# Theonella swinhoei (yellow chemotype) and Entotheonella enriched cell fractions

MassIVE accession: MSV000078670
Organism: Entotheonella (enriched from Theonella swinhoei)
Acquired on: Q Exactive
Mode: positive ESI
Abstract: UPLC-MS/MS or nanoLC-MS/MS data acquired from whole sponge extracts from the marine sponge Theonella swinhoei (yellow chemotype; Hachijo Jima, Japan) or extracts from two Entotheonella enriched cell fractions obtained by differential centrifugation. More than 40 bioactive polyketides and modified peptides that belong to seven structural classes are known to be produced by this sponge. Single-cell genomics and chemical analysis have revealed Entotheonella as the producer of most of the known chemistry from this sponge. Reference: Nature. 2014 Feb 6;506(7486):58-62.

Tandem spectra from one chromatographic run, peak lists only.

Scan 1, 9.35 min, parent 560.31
mass/charge           relative abundance
133.0860              32
167.0704              26
173.0598              100
174.0632              13
175.0755              52
177.1125              8
201.0912              10
217.0860              22
219.1017              18
302.1532              4
303.1224              7
324.1649              4
346.1790              5
367.2120              5

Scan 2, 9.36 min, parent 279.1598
mass/charge           relative abundance
57.0707               18
81.0009               17
90.9483               4
109.0319              18
113.0600              3
118.9429              30
136.9532              24
149.0234              100
150.0267              10
151.0785              3
160.9895              28
177.0049              3
179.0001              65
180.0026              4

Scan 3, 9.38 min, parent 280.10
mass/charge           relative abundance
81.0010               2
90.9483               3
109.0320              2
113.0601              2
118.9429              15
136.9533              15
149.0234              89
150.0268              9
160.9896              40
161.9922              2
177.0051              4
179.0002              100
180.0027              7
197.0108              4

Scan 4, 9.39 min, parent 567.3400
mass/charge           relative abundance
123.1170              9
133.0860              49
151.1117              21
167.0702              10
169.1223              8
177.1125              11
179.1066              31
197.1172              62
198.1207              8
199.1694              8
239.1277              19
241.1434              100
242.1469              15
565.2612              33

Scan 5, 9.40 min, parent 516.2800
mass/charge           relative abundance
113.0601              33
133.0861              27
167.0702              6
173.0598              100
174.0630              13
175.0755              64
177.1124              8
189.0910              4
201.0911              10
217.0860              23
218.0894              4
219.1017              21
367.2105              4
501.2694              3

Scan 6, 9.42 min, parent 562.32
mass/charge           relative abundance
133.0860              74
167.0703              34
173.0598              100
174.0631              16
175.0755              93
176.0790              12
177.1122              19
189.0909              6
201.0911              15
217.0860              25
219.1017              35
239.1273              7
367.2119              8
547.3117              9

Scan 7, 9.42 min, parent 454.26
mass/charge           relative abundance
98.9847               6
102.0681              6
103.0758              4
105.0340              6
106.0523              49
113.0601              100
121.0651              5
133.0860              45
167.0703              37
173.0598              42
174.0630              5
177.1125              8
199.1692              7
217.0861              6

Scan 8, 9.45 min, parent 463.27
mass/charge           relative abundance
106.0523              40
113.0600              9
133.0860              29
149.0449              10
167.0555              33
167.0702              33
177.1124              6
223.0636              9
225.0428              11
359.0282              100
360.0286              38
361.0262              27
362.0268              7
461.2355              6

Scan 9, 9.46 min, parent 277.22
mass/charge           relative abundance
81.0009               20
109.0320              25
123.0477              4
137.0630              2
149.0234              100
151.0786              4
158.9942              3
161.0991              3
176.9849              3
177.0050              7
193.1255              4
235.1690              2
249.1880              6

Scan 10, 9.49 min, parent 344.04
mass/charge           relative abundance
89.0603               10
98.9846               100
133.0860              8
174.9922              40
176.9890              8
250.9999              6
252.9968              3

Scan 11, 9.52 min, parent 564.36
mass/charge           relative abundance
133.0860              100
167.0703              20
173.0598              12
175.0755              90
176.0788              15
177.1124              24
179.1067              8
195.1014              14
197.1169              10
201.0914              14
219.1017              31
239.1276              54
241.1434              10
547.3113              11

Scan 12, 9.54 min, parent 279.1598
mass/charge           relative abundance
57.0707               18
81.0009               18
90.9483               5
109.0320              18
118.9429              34
136.9533              28
149.0234              100
150.0267              10
151.0783              3
160.9895              32
177.0050              3
179.0002              78
180.0027              5
197.0108              3

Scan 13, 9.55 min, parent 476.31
mass/charge           relative abundance
105.0339              13
106.0523              58
113.0601              24
133.0861              100
167.0701              48
175.0755              38
177.1123              20
195.1016              21
201.0910              41
219.1018              10
225.0428              9
239.0952              9
239.1275              11
299.0617              9

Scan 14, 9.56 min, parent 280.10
mass/charge           relative abundance
81.0009               3
90.9482               2
109.0319              2
113.0601              2
118.9429              9
136.9532              8
149.0234              100
150.0267              10
160.9896              23
175.0754              3
177.0050              2
179.0002              56
180.0025              4
197.0107              2

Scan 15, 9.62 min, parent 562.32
mass/charge           relative abundance
133.0860              66
167.0706              7
173.0598              94
174.0631              14
175.0754              100
176.0788              13
177.1121              17
201.0912              13
217.0860              24
219.1014              31
353.1952              6
367.2118              8
545.2963              5
547.3118              7

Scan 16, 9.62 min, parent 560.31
mass/charge           relative abundance
133.0861              30
167.0704              4
173.0598              100
174.0631              13
175.0754              62
177.1125              7
189.0908              4
201.0912              10
217.0860              26
218.0893              4
219.1016              23
239.1273              4
367.2123              9
545.2955              4

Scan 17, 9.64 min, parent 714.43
mass/charge           relative abundance
149.0961              5
151.1118              14
169.1222              4
177.0910              7
177.1125              3
179.1067              20
195.1016              13
197.1173              49
239.1276              54
240.1312              8
241.1433              100
283.1525              2
285.1693              5
695.4091              2

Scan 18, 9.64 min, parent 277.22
mass/charge           relative abundance
81.0009               20
95.0164               2
109.0319              24
123.0475              4
137.0628              2
149.0233              100
151.0784              4
158.9941              2
161.0990              2
176.9848              3
177.0050              7
193.1254              4
235.1690              2
249.1879              5

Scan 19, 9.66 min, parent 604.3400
mass/charge           relative abundance
133.0860              32
167.0704              6
173.0598              100
174.0631              13
175.0754              56
177.1124              8
189.0908              5
201.0912              9
217.0860              29
218.0893              4
219.1016              23
239.1276              6
303.1223              7
367.2118              11

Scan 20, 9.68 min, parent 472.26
mass/charge           relative abundance
103.0759              4
105.0339              12
113.0601              12
133.0861              17
169.0860              3
173.0598              100
174.0631              13
175.0755              36
177.1126              3
189.0910              3
201.0910              5
217.0860              16
218.0891              3
219.1017              9

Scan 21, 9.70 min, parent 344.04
mass/charge           relative abundance
89.0603               12
98.9847               100
118.0866              2
133.0861              9
174.9922              40
175.0754              3
176.9891              8
251.0000              6
252.9969              3

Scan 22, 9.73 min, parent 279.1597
mass/charge           relative abundance
57.0707               20
81.0009               18
90.9483               4
105.0338              3
109.0319              18
118.9429              29
136.9532              27
149.0234              100
150.0267              10
151.0786              3
160.9895              30
177.0050              3
179.0001              70
180.0025              5

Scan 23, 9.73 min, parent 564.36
mass/charge           relative abundance
133.0860              100
167.0702              11
173.0596              10
175.0755              92
176.0790              15
177.1123              27
195.1015              17
197.1172              12
201.0910              17
219.1015              32
239.1277              45
241.1438              10
353.1955              17
547.3123              10

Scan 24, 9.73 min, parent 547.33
mass/charge           relative abundance
114.0633              10
133.0860              100
167.0705              10
173.0596              11
175.0755              58
176.0788              8
177.1125              21
195.1013              8
219.1017              22
225.1112              8
239.1273              21
293.1379              15
353.1954              12
545.2995              16

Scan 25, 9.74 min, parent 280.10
mass/charge           relative abundance
81.0009               3
90.9482               2
109.0320              2
113.0601              2
118.9428              11
136.9532              11
149.0234              100
150.0267              10
160.9895              27
175.0754              4
177.0051              2
179.0001              68
180.0026              5
197.0110              3

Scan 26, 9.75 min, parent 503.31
mass/charge           relative abundance
105.0339              30
113.0600              73
114.0635              10
133.0860              100
134.0892              8
167.0555              9
167.0704              8
173.0598              8
175.0755              43
177.1127              18
201.0909              16
219.1016              15
299.0619              9
418.9950              17

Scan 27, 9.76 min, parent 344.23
mass/charge           relative abundance
89.0603               12
98.9846               100
118.0865              3
124.1123              2
133.0860              8
174.9921              39
175.0753              2
176.9890              8
250.9999              5
252.9969              3

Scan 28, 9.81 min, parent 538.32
mass/charge           relative abundance
113.0601              15
133.0860              21
149.0449              11
167.0556              33
167.0703              17
195.1016              29
239.0950              10
239.1275              17
299.0615              100
300.0620              36
301.0590              25
344.9759              21
345.9761              9
359.0280              12

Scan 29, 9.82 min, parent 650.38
mass/charge           relative abundance
173.0598              100
174.0632              16
175.0755              90
176.0790              12
177.1123              16
189.0910              9
197.1170              14
201.0909              16
217.0862              32
219.1018              39
239.1276              25
241.1432              16
353.1952              10
367.2116              30

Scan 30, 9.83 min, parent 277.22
mass/charge           relative abundance
81.0009               20
109.0320              24
123.0476              4
137.0629              2
141.0911              4
149.0234              100
151.0785              4
158.9942              3
161.0990              3
176.9848              3
177.0049              6
193.1256              4
249.1879              5

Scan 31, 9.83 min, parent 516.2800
mass/charge           relative abundance
113.0601              13
133.0861              17
145.0647              2
167.0703              2
173.0598              100
174.0631              13
175.0754              41
177.1121              4
189.0910              3
201.0910              40
217.0860              19
218.0885              3
219.1017              11
367.2116              3

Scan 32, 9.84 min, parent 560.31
mass/charge           relative abundance
133.0860              24
167.0703              6
173.0598              100
174.0632              13
175.0755              53
177.1123              7
189.0912              4
201.0911              11
217.0860              22
218.0893              3
219.1016              18
239.1273              3
367.2115              5
545.2953              4

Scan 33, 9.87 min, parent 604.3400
mass/charge           relative abundance
133.0861              29
145.0650              4
173.0598              100
174.0631              14
175.0755              54
177.1123              7
189.0912              6
201.0911              9
217.0860              27
218.0895              5
219.1017              22
239.1276              6
367.2115              12
589.3228              4

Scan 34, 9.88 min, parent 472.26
mass/charge           relative abundance
105.0338              6
113.0601              3
133.0860              7
173.0598              100
174.0631              13
175.0757              11
217.0859              11
219.1018              3

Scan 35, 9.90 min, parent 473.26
mass/charge           relative abundance
105.0338              7
113.0600              3
133.0860              6
145.0649              2
173.0597              100
174.0630              14
175.0757              12
217.0858              11
219.1017              3

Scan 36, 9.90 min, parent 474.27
mass/charge           relative abundance
105.0339              9
113.0600              5
133.0860              17
145.0647              3
173.0597              100
174.0631              16
175.0756              15
176.0790              2
177.1123              3
217.0858              10
218.0891              2
219.1018              4

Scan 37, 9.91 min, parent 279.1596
mass/charge           relative abundance
57.0707               19
81.0009               17
90.9483               5
109.0320              17
113.0601              3
118.9429              39
136.9532              33
149.0234              100
150.0267              10
160.9895              39
177.0051              4
179.0002              89
180.0025              6
197.0110              3

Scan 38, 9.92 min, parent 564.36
mass/charge           relative abundance
133.0861              98
167.0704              15
173.0599              13
175.0755              100
176.0792              15
177.0907              9
177.1120              23
195.1014              20
197.1168              8
201.0910              36
219.1016              35
239.1276              21
241.1432              7
547.3102              11

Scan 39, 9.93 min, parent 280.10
mass/charge           relative abundance
81.0009               2
90.9483               3
109.0319              2
113.0602              2
118.9429              15
136.9533              14
149.0234              85
150.0267              9
160.9895              40
161.9921              2
177.0052              4
179.0002              100
180.0027              7
197.0107              4

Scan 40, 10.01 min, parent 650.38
mass/charge           relative abundance
173.0599              100
174.0634              14
175.0756              83
176.0791              9
177.1124              16
197.1174              12
201.0909              12
217.0861              26
219.1018              39
239.1276              14
241.1437              13
277.1797              9
353.1957              15
367.2118              25

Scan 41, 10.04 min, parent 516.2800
mass/charge           relative abundance
113.0601              6
133.0860              10
145.0650              2
173.0598              100
174.0632              14
175.0756              23
189.0910              2
217.0860              17
218.0894              3
219.1017              7

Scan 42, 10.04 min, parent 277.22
mass/charge           relative abundance
81.0009               20
109.0319              24
123.0476              4
137.0629              2
149.0234              100
151.0785              4
158.9941              3
161.0989              3
176.9848              2
177.0050              7
193.1254              4
249.1879              6

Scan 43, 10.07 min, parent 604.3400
mass/charge           relative abundance
133.0861              26
145.0649              4
167.0705              7
173.0599              100
174.0632              13
175.0755              44
177.1124              7
189.0910              4
201.0912              14
217.0860              24
218.0899              4
219.1018              16
239.1277              5
367.2116              10

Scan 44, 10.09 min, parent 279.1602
mass/charge           relative abundance
57.0708               18
72.9378               3
81.0009               17
90.9483               5
109.0320              18
118.9429              38
123.0476              3
136.9533              30
149.0234              100
150.0267              10
160.9896              39
177.0050              4
179.0002              83
180.0026              5

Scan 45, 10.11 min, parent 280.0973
mass/charge           relative abundance
57.0708               17
72.9379               3
81.0009               3
90.9483               6
113.0601              3
118.9429              41
136.9533              37
149.0234              100
150.0267              10
160.9895              38
177.0050              4
179.0002              87
180.0027              6
197.0108              3

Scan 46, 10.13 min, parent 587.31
mass/charge           relative abundance
133.0861              50
165.0911              6
167.0703              8
173.0598              100
174.0632              13
175.0755              37
177.1128              12
189.0909              6
199.1693              15
201.0911              14
217.0861              22
219.1018              17
239.1275              6
587.3072              9

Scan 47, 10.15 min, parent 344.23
mass/charge           relative abundance
89.0603               10
98.9846               100
133.0860              7
174.9922              39
175.0753              6
176.9891              8
251.0000              6
252.9970              3

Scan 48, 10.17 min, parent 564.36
mass/charge           relative abundance
133.0861              80
167.0705              7
173.0598              16
174.0632              8
175.0757              100
176.0790              15
177.1126              21
197.1176              9
201.0910              8
219.1017              35
220.1045              7
239.1277              12
241.1429              7
547.3134              11

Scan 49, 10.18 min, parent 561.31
mass/charge           relative abundance
133.0860              15
145.0647              3
173.0598              100
174.0632              14
175.0755              37
176.0788              4
177.1123              4
189.0908              3
201.0909              3
217.0859              20
218.0895              3
219.1017              13
367.2120              3
545.2973              2

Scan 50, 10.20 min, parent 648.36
mass/charge           relative abundance
167.0705              5
173.0599              100
174.0632              13
175.0755              42
177.1125              8
189.0912              5
201.0911              10
217.0861              27
218.0893              4
219.1017              20
239.1273              8
277.1803              7
351.1799              7
367.2115              22

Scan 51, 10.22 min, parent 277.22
mass/charge           relative abundance
81.0009               20
109.0320              23
123.0476              4
137.0630              2
149.0234              100
151.0785              4
161.0991              3
176.9846              2
177.0050              4
193.1255              4
235.1693              2
249.1881              6

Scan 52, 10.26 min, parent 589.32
mass/charge           relative abundance
133.0861              45
145.0650              5
173.0599              100
174.0633              16
175.0756              47
176.0788              7
177.1128              10
189.0912              7
201.0912              6
217.0860              22
218.0899              5
219.1017              25
239.1277              6
241.1431              5

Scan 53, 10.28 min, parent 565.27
mass/charge           relative abundance
133.0860              24
167.0705              2
173.0598              4
175.0757              9
176.0790              5
177.1127              6
179.1064              2
197.1172              4
219.1016              3
239.1273              3
241.1432              4
375.1989              3
547.3134              4
565.2620              100

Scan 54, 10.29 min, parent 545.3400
mass/charge           relative abundance
113.0600              21
117.0702              2
133.0860              14
145.0648              5
173.0597              100
174.0630              17
175.0758              12
177.1128              2
189.0909              3
217.0858              14
218.0894              3
219.1015              5

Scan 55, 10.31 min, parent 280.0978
mass/charge           relative abundance
57.0707               17
72.9378               3
81.0009               3
90.9483               7
118.9429              43
136.9533              39
148.9911              3
149.0234              100
150.0267              10
160.9895              42
177.0050              4
179.0002              97
180.0028              7
197.0108              3

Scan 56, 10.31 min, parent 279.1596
mass/charge           relative abundance
57.0707               18
81.0009               18
90.9483               5
109.0319              18
118.9429              37
136.9532              31
149.0234              100
150.0267              10
151.0784              3
160.9895              39
177.0049              4
179.0002              86
180.0027              5
197.0106              3

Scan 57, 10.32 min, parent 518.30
mass/charge           relative abundance
113.0600              15
133.0860              29
149.0449              12
167.0555              29
173.0597              42
175.0754              52
217.0859              17
219.1017              16
239.0948              9
299.0614              100
300.0620              24
344.9759              26
345.9767              7
359.0278              10

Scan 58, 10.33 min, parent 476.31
mass/charge           relative abundance
105.0339              29
113.0601              44
133.0860              100
134.0895              7
167.0555              7
167.0703              7
175.0754              91
176.0789              13
177.1126              21
197.1168              7
219.1016              21
225.0428              9
239.0943              10
299.0620              9

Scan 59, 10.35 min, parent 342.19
mass/charge           relative abundance
89.0603               23
98.9847               100
101.0238              2
105.0339              9
133.0861              18
174.9923              51
175.0754              60
176.0787              8
177.1122              3
219.1015              4
250.9999              9

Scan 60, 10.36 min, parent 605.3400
mass/charge           relative abundance
133.0861              13
145.0649              4
173.0598              100
174.0632              14
175.0756              30
176.0790              3
177.1123              4
189.0910              4
201.0911              3
217.0860              22
218.0893              3
219.1017              12
239.1273              3
367.2121              5

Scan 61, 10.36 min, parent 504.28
mass/charge           relative abundance
105.0339              27
113.0601              68
133.0860              100
167.0703              10
175.0755              12
177.1131              20
203.1071              11
205.0859              16
249.1123              13
293.1381              24
367.2114              15
418.9951              14
487.2538              37
488.2567              13

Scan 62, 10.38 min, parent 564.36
mass/charge           relative abundance
133.0860              75
173.0598              50
174.0631              32
175.0760              100
176.0792              14
177.1129              17
197.1170              9
211.1480              10
217.0861              8
219.1024              35
239.1271              8
241.1067              19
375.1974              10
547.3120              10

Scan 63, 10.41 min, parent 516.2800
mass/charge           relative abundance
113.0601              20
133.0861              29
167.0701              3
173.0598              40
174.0632              5
175.0754              100
177.1123              6
201.0912              6
217.0860              14
219.1015              30
251.0910              7
277.1798              6
323.1853              4
367.2116              12

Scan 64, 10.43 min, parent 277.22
mass/charge           relative abundance
81.0008               20
109.0319              24
123.0475              4
137.0628              2
149.0233              100
151.0784              5
161.0990              3
167.0338              2
176.9845              2
177.0048              4
193.1254              4
235.1690              3
249.1878              6

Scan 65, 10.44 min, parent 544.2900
mass/charge           relative abundance
113.0601              34
117.0703              4
121.0652              3
133.0860              24
145.0649              6
173.0598              100
174.0631              12
175.0756              28
177.1124              5
189.0910              19
199.1690              5
217.0859              45
218.0892              8
219.1018              13

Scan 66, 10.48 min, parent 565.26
mass/charge           relative abundance
133.0860              82
167.0703              8
173.0597              10
175.0755              34
176.0788              19
177.1126              21
179.1065              7
197.1170              13
219.1014              11
220.1052              8
239.1271              10
241.1430              13
547.3121              12
565.2618              100

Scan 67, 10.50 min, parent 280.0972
mass/charge           relative abundance
57.0708               17
72.9378               3
81.0009               3
90.9483               6
113.0601              3
118.9429              38
136.9533              36
149.0234              100
150.0267              10
160.9896              38
177.0052              3
179.0002              82
180.0027              5
197.0107              3

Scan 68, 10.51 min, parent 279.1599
mass/charge           relative abundance
57.0708               16
81.0009               16
90.9483               6
109.0320              15
113.0601              3
118.9430              44
136.9534              39
149.0235              87
150.0268              8
160.9896              43
177.0051              4
179.0002              100
180.0027              6
197.0110              3

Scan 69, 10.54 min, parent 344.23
mass/charge           relative abundance
89.0603               13
98.9846               100
133.0860              10
174.9922              38
175.0753              2
176.9890              8
250.9999              5
252.9969              3

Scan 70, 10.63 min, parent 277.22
mass/charge           relative abundance
81.0009               20
95.0165               2
109.0320              24
123.0477              4
137.0628              2
149.0234              100
151.0786              4
158.9942              3
161.0991              3
176.9848              2
177.0050              7
193.1256              4
249.1880              5

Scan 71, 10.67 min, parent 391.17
mass/charge           relative abundance
89.0603               14
91.0582               5
113.0601              4
133.0861              8
149.0234              100
150.0267              9
167.0340              9
173.0598              4
285.0096              4
286.0097              5
355.0699              5
356.0703              5
357.0679              4
391.1724              60

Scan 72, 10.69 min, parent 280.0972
mass/charge           relative abundance
57.0707               17
72.9379               3
81.0010               3
90.9483               5
113.0600              3
118.9429              36
136.9533              32
149.0234              100
150.0267              11
160.9895              36
177.0051              3
179.0002              80
180.0026              5
197.0108              3

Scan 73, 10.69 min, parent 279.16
mass/charge           relative abundance
81.0009               13
109.0319              15
118.9428              16
136.9532              12
149.0233              89
150.0267              8
151.0784              3
160.9895              42
177.0049              4
179.0001              100
180.0025              6
197.0108              4
249.1876              3
277.1409              6

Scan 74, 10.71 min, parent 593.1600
mass/charge           relative abundance
133.0861              74
177.1127              17
203.1067              20
239.0947              34
265.1434              18
285.0095              100
286.0097              23
293.1382              58
299.0616              42
355.0698              50
356.0706              20
367.2113              19
399.2012              15
575.3066              29

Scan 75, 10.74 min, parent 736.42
mass/charge           relative abundance
173.0598              100
174.0631              12
175.0761              5
177.1124              3
189.0909              3
217.0859              21
218.0894              3
219.1021              3
239.1270              3
277.1799              4
367.2115              12
368.2145              2

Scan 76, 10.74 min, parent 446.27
mass/charge           relative abundance
98.9847               12
113.0600              32
133.0861              31
149.0238              9
149.0449              18
167.0556              53
177.1016              14
223.0635              8
225.0429              24
324.9861              8
342.9962              15
359.0282              100
360.0285              39
361.0261              27

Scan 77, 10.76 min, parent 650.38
mass/charge           relative abundance
105.0339              50
113.0601              100
133.0860              58
173.0598              48
175.0754              79
176.0788              11
177.1122              10
217.0859              16
219.1016              30
239.1274              12
259.1693              9
277.1799              14
367.2114              41
368.2149              10

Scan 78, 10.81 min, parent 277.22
mass/charge           relative abundance
81.0009               20
95.0164               2
109.0319              24
123.0475              4
137.0629              2
149.0234              100
151.0785              4
158.9942              2
161.0991              3
176.9848              2
177.0050              6
193.1255              4
249.1879              5

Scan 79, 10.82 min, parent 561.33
mass/charge           relative abundance
133.0861              31
173.0598              10
175.0755              100
176.0786              10
177.1122              8
219.1016              34
249.1849              15
253.1066              8
259.1692              8
277.1799              22
295.1909              10
323.1855              13
367.2114              66
368.2149              17

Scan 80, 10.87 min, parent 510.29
mass/charge           relative abundance
113.0601              93
133.0860              100
149.0703              8
163.1481              13
167.0704              9
176.0937              7
177.1015              49
177.1128              14
191.1432              11
209.1535              16
219.1379              21
237.1484              11
253.1065              8
281.1743              11

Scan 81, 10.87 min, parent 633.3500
mass/charge           relative abundance
133.0861              74
167.0705              11
173.0598              43
175.0755              100
176.0792              14
177.1122              18
179.1067              10
197.1174              11
217.0864              12
219.1016              58
219.1348              9
220.1049              11
239.1274              19
241.1430              17

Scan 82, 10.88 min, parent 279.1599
mass/charge           relative abundance
57.0707               18
81.0009               17
90.9483               5
109.0319              17
118.9429              38
136.9533              35
149.0234              100
150.0267              10
151.0784              3
160.9895              39
177.0049              4
179.0002              88
180.0025              6
197.0108              3

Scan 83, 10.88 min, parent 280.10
mass/charge           relative abundance
81.0009               2
90.9483               3
109.0320              2
118.9429              16
131.9870              2
136.9533              16
149.0234              93
150.0267              9
160.9895              43
161.9922              3
177.0049              4
179.0002              100
180.0026              7
197.0107              4

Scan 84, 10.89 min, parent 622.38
mass/charge           relative abundance
133.0860              26
167.0702              5
173.0598              6
177.1132              7
249.1848              12
259.1693              7
277.1798              21
278.1831              5
295.1905              15
305.1755              9
323.1853              30
324.1887              7
367.2114              100
368.2146              23

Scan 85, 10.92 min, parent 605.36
mass/charge           relative abundance
133.0861              28
173.0598              13
175.0754              84
176.0787              8
177.1122              8
219.1016              32
249.1849              21
259.1691              13
277.1798              32
295.1904              15
305.1751              9
323.1851              18
367.2114              100
368.2144              21

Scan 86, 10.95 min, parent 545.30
mass/charge           relative abundance
113.0601              82
133.0861              78
173.0598              21
175.0755              100
176.0786              11
177.1015              25
177.1129              12
191.1431              11
209.1535              12
219.1018              42
219.1370              19
281.1743              13
437.2359              15
481.2617              14

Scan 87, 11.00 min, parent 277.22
mass/charge           relative abundance
81.0009               19
95.0164               2
109.0319              24
123.0476              4
137.0629              2
149.0234              100
151.0785              4
158.9942              3
161.0989              3
176.9850              3
177.0051              7
193.1255              4
235.1692              2
249.1880              5

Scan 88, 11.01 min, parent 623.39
mass/charge           relative abundance
133.0860              16
177.1137              4
249.1848              17
259.1690              7
277.1797              25
278.1831              5
295.1903              17
296.1935              4
305.1749              9
323.1853              25
324.1884              6
367.2114              100
368.2147              27
369.2178              5

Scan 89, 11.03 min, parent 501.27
mass/charge           relative abundance
105.0339              50
106.0374              4
113.0601              51
114.0635              4
121.0651              3
125.0002              3
133.0861              41
173.0598              6
175.0754              100
176.0790              13
177.1141              6
219.1016              33
220.1052              6
299.0615              2

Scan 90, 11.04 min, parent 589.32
mass/charge           relative abundance
133.0860              63
173.0598              20
175.0755              100
176.0786              13
177.1015              14
177.1127              10
209.1534              7
219.1017              52
219.1359              12
239.1280              7
241.1432              9
281.1743              10
481.2614              9
525.2879              7

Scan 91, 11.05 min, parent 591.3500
mass/charge           relative abundance
133.0860              76
167.0555              11
175.0755              57
177.1015              26
219.1018              29
219.1371              16
239.0947              32
268.9775              11
281.1748              12
285.0095              100
299.0616              43
344.9763              11
355.0698              63
418.9951              15
